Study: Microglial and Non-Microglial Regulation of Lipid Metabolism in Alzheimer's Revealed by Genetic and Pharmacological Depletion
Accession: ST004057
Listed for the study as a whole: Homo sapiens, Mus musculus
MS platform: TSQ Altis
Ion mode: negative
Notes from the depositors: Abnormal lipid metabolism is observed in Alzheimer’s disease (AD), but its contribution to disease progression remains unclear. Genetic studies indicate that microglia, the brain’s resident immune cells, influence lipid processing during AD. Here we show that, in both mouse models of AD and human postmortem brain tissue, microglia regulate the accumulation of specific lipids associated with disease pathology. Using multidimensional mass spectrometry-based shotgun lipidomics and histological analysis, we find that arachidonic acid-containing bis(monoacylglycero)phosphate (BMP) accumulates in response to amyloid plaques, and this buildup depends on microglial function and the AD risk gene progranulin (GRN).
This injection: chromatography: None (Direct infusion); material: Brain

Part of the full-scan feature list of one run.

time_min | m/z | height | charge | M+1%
0.21 | 610.3 | 2.8e4 | - | -
0.21 | 623.2 | 2.7e4 | - | -
0.21 | 609.4 | 2.4e4 | - | -
0.21 | 616.5 | 1.7e4 | 1 | 40
0.21 | 618.4 | 1.2e4 | - | -
0.21 | 637.2 | 9.4e3 | - | -
0.21 | 692.0 | 8.4e3 | - | -
0.21 | 641.8 | 6.9e3 | - | -
0.23 | 719.0 | 2.5e4 | - | -
0.23 | 803.1 | 2.4e4 | - | -
0.23 | 619.6 | 2.1e4 | - | -
0.23 | 675.9 | 1.1e4 | - | -
0.23 | 644.0 | 1.0e4 | - | -
0.24 | 974.9 | 3.4e4 | - | -
0.24 | 676.7 | 2.1e4 | - | -
0.24 | 669.6 | 1.4e4 | - | -
0.24 | 605.7 | 1.2e4 | - | -
0.24 | 649.0 | 9.5e3 | - | -
0.24 | 621.9 | 3.7e3 | - | -
0.25 | 749.6 | 6.7e4 | - | -
0.25 | 631.2 | 2.4e4 | - | -
0.25 | 646.5 | 1.7e4 | - | -
0.25 | 614.5 | 1.5e4 | - | -
0.25 | 653.9 | 1.2e4 | - | -
0.25 | 642.6 | 8.4e3 | - | -
0.25 | 667.6 | 7.0e3 | - | -
0.27 | 714.1 | 2.3e4 | - | -
0.27 | 650.7 | 1.4e4 | - | -
0.27 | 662.7 | 1.3e4 | - | -
0.27 | 665.2 | 2.2e3 | - | -
0.28 | 661.3 | 2.8e4 | - | -
0.28 | 714.5 | 2.7e4 | - | -
0.28 | 611.2 | 1.8e4 | - | -
0.28 | 626.6 | 1.2e4 | - | -
0.28 | 636.3 | 1.1e4 | - | -
0.29 | 656.2 | 1.4e4 | - | -
0.29 | 604.6 | 1.1e4 | - | -
0.29 | 697.6 | 7.8e3 | - | -
0.31 | 737.0 | 2.8e4 | - | -
0.31 | 619.2 | 2.4e4 | - | -
0.31 | 801.3 | 1.7e4 | - | -
0.31 | 697.3 | 9.2e3 | - | -
0.32 | 647.5 | 9.7e3 | - | -
0.33 | 749.3 | 6.5e4 | - | -
0.33 | 757.9 | 3.1e4 | - | -
0.33 | 626.2 | 1.6e4 | - | -
0.33 | 613.2 | 1.6e4 | - | -
0.33 | 706.5 | 1.1e4 | - | -
0.35 | 738.1 | 1.1e5 | - | -
0.35 | 735.4 | 9.8e4 | - | -
0.35 | 734.6 | 7.0e4 | - | -
0.35 | 741.4 | 3.3e4 | - | -
0.35 | 650.1 | 1.9e4 | - | -
0.35 | 629.4 | 1.8e4 | - | -
0.35 | 636.8 | 1.5e4 | - | -
0.35 | 622.7 | 1.4e4 | 1 | 45
0.35 | 707.7 | 1.2e4 | - | -
0.35 | 692.6 | 1.2e4 | - | -
0.36 | 915.1 | 2.9e4 | - | -
0.36 | 736.0 | 2.5e4 | - | -
0.36 | 661.5 | 1.8e4 | - | -
0.36 | 641.6 | 9.5e3 | - | -
0.36 | 664.3 | 9.1e3 | - | -
0.37 | 616.5 | 2.3e4 | - | -
0.37 | 638.8 | 1.7e4 | - | -
0.37 | 608.3 | 1.5e4 | - | -
0.39 | 712.4 | 3.4e4 | - | -
0.39 | 999.5 | 3.0e4 | - | -
0.39 | 656.7 | 2.4e4 | - | -
0.39 | 632.4 | 1.6e4 | - | -
0.40 | 987.3 | 3.9e4 | - | -
0.40 | 978.0 | 3.3e4 | - | -
0.40 | 741.1 | 1.9e4 | - | -
0.40 | 677.5 | 1.3e4 | - | -
0.40 | 625.3 | 1.2e4 | - | -
0.40 | 662.0 | 1.1e4 | - | -
0.41 | 695.5 | 2.6e4 | - | -
0.41 | 655.1 | 2.3e4 | - | -
0.41 | 984.9 | 2.3e4 | - | -
0.41 | 802.7 | 2.1e4 | - | -
0.41 | 911.2 | 1.6e4 | - | -
0.41 | 703.3 | 1.5e4 | - | -
0.41 | 666.3 | 1.3e4 | - | -
0.43 | 843.9 | 4.2e4 | - | -
0.43 | 905.1 | 3.9e4 | - | -
0.43 | 654.7 | 2.6e4 | - | -
0.43 | 670.0 | 2.5e4 | - | -
0.43 | 617.6 | 2.0e4 | - | -
0.43 | 645.9 | 1.9e4 | - | -
0.43 | 612.0 | 1.4e4 | - | -
0.43 | 653.9 | 7.9e3 | - | -
0.44 | 706.2 | 7.0e4 | - | -
0.44 | 690.3 | 5.5e4 | - | -
0.44 | 704.6 | 3.0e4 | - | -
0.44 | 803.5 | 2.8e4 | - | -
0.44 | 604.4 | 2.0e4 | - | -
0.44 | 670.4 | 1.8e4 | - | -
0.44 | 631.1 | 1.3e4 | - | -
0.44 | 613.7 | 1.0e4 | - | -
0.45 | 702.9 | 1.9e4 | - | -
0.45 | 651.7 | 1.3e4 | - | -
0.47 | 991.5 | 3.5e4 | - | -
0.47 | 627.1 | 1.8e4 | - | -
0.47 | 634.2 | 1.6e4 | - | -
0.47 | 674.9 | 1.4e4 | - | -
0.47 | 623.0 | 9.1e3 | - | -
0.48 | 934.7 | 4.4e4 | - | -
0.48 | 733.8 | 3.0e4 | - | -
0.48 | 802.2 | 2.2e4 | - | -
0.48 | 658.8 | 2.0e4 | - | -
0.48 | 668.0 | 1.8e4 | - | -
0.48 | 612.4 | 1.6e4 | - | -
0.48 | 649.3 | 1.6e4 | - | -
0.49 | 970.3 | 4.7e4 | - | -
0.49 | 732.8 | 3.3e4 | - | -
0.49 | 933.1 | 2.5e4 | - | -
0.49 | 646.4 | 1.8e4 | - | -
0.51 | 759.2 | 3.1e4 | - | -
0.51 | 755.3 | 2.9e4 | - | -
0.51 | 991.8 | 2.7e4 | - | -
0.51 | 670.7 | 2.4e4 | - | -
0.51 | 628.7 | 1.9e4 | - | -
0.52 | 718.7 | 4.8e4 | 1 | 48
0.52 | 620.1 | 2.7e4 | 1 | 50
0.52 | 697.2 | 2.1e4 | - | -
0.52 | 633.3 | 2.0e4 | - | -
0.52 | 698.3 | 1.8e4 | - | -
0.52 | 666.0 | 1.6e4 | - | -
0.53 | 787.7 | 4.7e4 | - | -
0.53 | 977.5 | 3.7e4 | - | -
0.53 | 994.3 | 3.1e4 | - | -
0.56 | 644.0 | 4.8e4 | - | -
0.56 | 970.6 | 4.1e4 | - | -
0.56 | 629.8 | 3.6e4 | - | -
0.56 | 958.9 | 3.6e4 | - | -
0.56 | 622.7 | 2.1e4 | - | -
0.57 | 907.8 | 4.4e4 | - | -
0.59 | 661.9 | 4.9e4 | - | -
0.59 | 670.5 | 3.4e4 | - | -
0.59 | 937.1 | 3.3e4 | - | -
0.59 | 667.7 | 3.3e4 | - | -
0.59 | 953.8 | 2.8e4 | - | -
0.59 | 652.0 | 2.4e4 | - | -
0.59 | 803.2 | 2.3e4 | - | -
0.60 | 804.0 | 4.9e4 | - | -
0.60 | 954.8 | 4.6e4 | - | -
0.60 | 956.2 | 3.8e4 | - | -
0.60 | 990.9 | 2.6e4 | - | -
0.61 | 943.5 | 5.6e4 | - | -
0.61 | 940.0 | 4.8e4 | - | -
0.61 | 941.4 | 4.8e4 | - | -
0.61 | 974.0 | 3.5e4 | - | -
0.61 | 733.6 | 3.0e4 | - | -
0.61 | 974.6 | 2.8e4 | - | -
0.61 | 999.1 | 2.8e4 | - | -
0.63 | 740.3 | 9.6e4 | - | -
0.63 | 927.1 | 6.1e4 | - | -
0.63 | 950.9 | 4.0e4 | - | -
0.63 | 911.5 | 3.9e4 | - | -
0.63 | 962.0 | 3.8e4 | - | -
0.63 | 665.5 | 3.6e4 | - | -
0.63 | 653.7 | 3.5e4 | - | -
0.63 | 993.9 | 3.5e4 | - | -
0.63 | 915.6 | 3.3e4 | - | -
0.63 | 671.7 | 3.1e4 | - | -
0.63 | 622.0 | 2.9e4 | - | -
0.64 | 877.6 | 8.9e4 | - | -
0.64 | 625.1 | 6.1e4 | - | -
0.64 | 732.0 | 5.3e4 | - | -
0.64 | 875.7 | 5.3e4 | - | -
0.64 | 631.4 | 5.1e4 | - | -
0.64 | 616.8 | 5.0e4 | - | -
0.64 | 604.8 | 4.8e4 | - | -
0.64 | 648.9 | 4.8e4 | - | -
0.64 | 633.7 | 4.7e4 | - | -
0.64 | 626.7 | 4.5e4 | - | -
0.64 | 624.1 | 4.1e4 | - | -
0.64 | 651.5 | 4.0e4 | - | -
0.64 | 671.0 | 4.0e4 | - | -
0.64 | 636.4 | 2.9e4 | - | -
0.64 | 668.7 | 2.4e4 | - | -
0.65 | 672.9 | 5.7e4 | - | -
0.65 | 676.4 | 5.5e4 | - | -
0.65 | 801.6 | 5.3e4 | - | -
0.65 | 619.5 | 5.1e4 | - | -
0.65 | 618.5 | 4.9e4 | - | -
0.65 | 614.7 | 4.8e4 | - | -
0.65 | 712.5 | 4.7e4 | - | -
0.65 | 607.6 | 4.5e4 | - | -
0.65 | 625.6 | 3.8e4 | - | -
0.65 | 650.3 | 3.5e4 | - | -
0.65 | 957.4 | 3.3e4 | - | -
0.65 | 663.3 | 2.4e4 | - | -
0.67 | 830.1 | 6.3e4 | - | -
0.67 | 897.8 | 4.8e4 | - | -
0.67 | 954.4 | 4.5e4 | - | -
0.67 | 953.0 | 4.4e4 | - | -
0.67 | 691.7 | 4.2e4 | - | -
0.67 | 945.2 | 3.9e4 | - | -
0.67 | 914.1 | 3.4e4 | - | -
0.67 | 924.7 | 3.1e4 | - | -
0.68 | 757.4 | 6.5e4 | - | -
0.68 | 705.4 | 6.1e4 | - | -
0.68 | 657.9 | 6.1e4 | - | -
0.68 | 736.2 | 6.0e4 | - | -
0.68 | 622.8 | 5.0e4 | - | -
0.68 | 624.7 | 4.1e4 | - | -
0.68 | 783.2 | 4.1e4 | - | -
0.68 | 667.1 | 3.4e4 | - | -
0.68 | 696.9 | 3.4e4 | - | -
0.68 | 623.7 | 3.4e4 | - | -
0.68 | 802.9 | 2.6e4 | - | -
0.68 | 997.8 | 2.1e4 | - | -
0.68 | 951.8 | 1.7e4 | - | -
0.69 | 737.6 | 6.6e4 | - | -
0.69 | 715.5 | 5.4e4 | - | -
0.69 | 647.0 | 5.4e4 | - | -
0.69 | 855.7 | 5.4e4 | - | -
0.69 | 919.0 | 5.2e4 | - | -
0.69 | 741.6 | 4.5e4 | - | -
0.69 | 976.3 | 4.5e4 | - | -
0.69 | 874.0 | 4.3e4 | - | -
0.69 | 696.0 | 3.9e4 | - | -
0.69 | 616.0 | 2.9e4 | - | -
0.71 | 733.2 | 5.7e4 | - | -
0.71 | 929.1 | 5.4e4 | - | -
0.71 | 997.3 | 5.3e4 | - | -
0.71 | 699.2 | 4.7e4 | - | -
0.71 | 630.9 | 4.5e4 | - | -
0.71 | 902.0 | 3.5e4 | - | -
0.72 | 910.7 | 6.3e4 | - | -
0.72 | 712.3 | 5.3e4 | - | -
0.72 | 614.2 | 3.7e4 | - | -
0.73 | 639.0 | 5.7e4 | - | -
0.73 | 926.7 | 5.5e4 | - | -
0.73 | 664.9 | 4.4e4 | - | -
0.73 | 623.3 | 4.1e4 | - | -
0.73 | 977.3 | 3.3e4 | - | -
0.73 | 956.3 | 3.2e4 | - | -
0.75 | 631.9 | 6.0e4 | - | -
0.75 | 941.7 | 4.6e4 | - | -
0.75 | 911.4 | 4.6e4 | - | -
0.75 | 606.2 | 4.5e4 | - | -
0.75 | 666.0 | 3.9e4 | - | -
0.75 | 998.3 | 3.6e4 | 1 | 55
0.76 | 682.2 | 6.9e4 | - | -
0.76 | 956.6 | 5.8e4 | - | -
0.76 | 645.5 | 5.4e4 | - | -
0.76 | 975.5 | 4.2e4 | - | -
0.76 | 948.9 | 3.9e4 | - | -
0.76 | 973.3 | 3.8e4 | - | -
0.76 | 649.8 | 3.7e4 | - | -
0.76 | 637.3 | 3.6e4 | - | -
0.78 | 641.0 | 6.4e4 | - | -
0.78 | 663.0 | 6.2e4 | - | -
0.78 | 642.8 | 6.0e4 | - | -
0.78 | 632.8 | 4.9e4 | - | -
0.78 | 897.5 | 4.7e4 | - | -
0.79 | 655.3 | 4.6e4 | - | -
0.79 | 670.6 | 4.4e4 | - | -
0.79 | 917.1 | 4.3e4 | - | -
0.79 | 959.6 | 3.0e4 | - | -
0.79 | 994.8 | 3.0e4 | - | -
0.80 | 707.9 | 8.1e4 | - | -
0.80 | 602.9 | 5.7e4 | - | -
0.80 | 697.3 | 5.7e4 | - | -
0.80 | 989.4 | 4.0e4 | - | -
0.80 | 955.6 | 3.2e4 | - | -
0.82 | 690.1 | 6.1e4 | - | -
0.82 | 610.6 | 5.4e4 | - | -
0.82 | 636.1 | 3.7e4 | - | -
0.82 | 650.3 | 3.3e4 | - | -
0.83 | 821.7 | 1.3e5 | - | -
0.83 | 759.5 | 9.5e4 | - | -
0.83 | 698.5 | 5.8e4 | - | -
0.83 | 645.2 | 5.3e4 | - | -
0.83 | 668.5 | 5.2e4 | - | -
0.83 | 616.4 | 4.7e4 | - | -
0.83 | 635.1 | 4.4e4 | - | -
0.83 | 617.4 | 4.2e4 | - | -
0.83 | 997.0 | 2.9e4 | - | -
0.83 | 666.6 | 2.9e4 | - | -
0.83 | 605.8 | 2.9e4 | - | -
0.83 | 963.0 | 2.7e4 | - | -
0.84 | 986.6 | 7.8e4 | - | -
0.84 | 675.5 | 7.5e4 | - | -
0.84 | 638.3 | 4.7e4 | - | -
0.84 | 901.1 | 3.8e4 | - | -
0.84 | 954.0 | 3.2e4 | - | -
0.84 | 992.0 | 2.8e4 | - | -
0.86 | 619.4 | 7.5e4 | - | -
0.86 | 813.6 | 7.4e4 | - | -
0.86 | 732.3 | 6.3e4 | - | -
0.86 | 672.2 | 6.0e4 | - | -
0.86 | 734.1 | 5.5e4 | - | -
0.86 | 652.7 | 4.9e4 | 1 | 67
0.86 | 985.4 | 4.5e4 | - | -
0.86 | 633.4 | 4.3e4 | - | -
0.86 | 953.5 | 3.6e4 | - | -
0.86 | 606.6 | 3.1e4 | - | -
0.87 | 657.4 | 7.5e4 | - | -
0.87 | 715.7 | 5.3e4 | - | -
0.87 | 645.8 | 4.8e4 | - | -
0.87 | 626.8 | 4.7e4 | - | -
0.87 | 623.8 | 3.7e4 | - | -
0.87 | 962.0 | 3.7e4 | - | -
0.87 | 957.6 | 2.9e4 | - | -
0.87 | 696.8 | 2.7e4 | - | -
0.88 | 856.7 | 5.2e4 | - | -
0.88 | 706.9 | 4.8e4 | - | -
0.88 | 994.0 | 2.7e4 | - | -
0.88 | 981.5 | 2.7e4 | - | -
0.90 | 850.6 | 1.5e5 | - | -
0.90 | 907.1 | 5.4e4 | - | -
0.90 | 855.0 | 5.4e4 | - | -
0.90 | 931.6 | 4.0e4 | - | -
0.91 | 664.2 | 4.1e4 | - | -
0.92 | 803.0 | 5.4e4 | - | -
0.94 | 735.1 | 5.7e4 | - | -
0.94 | 712.5 | 5.2e4 | - | -
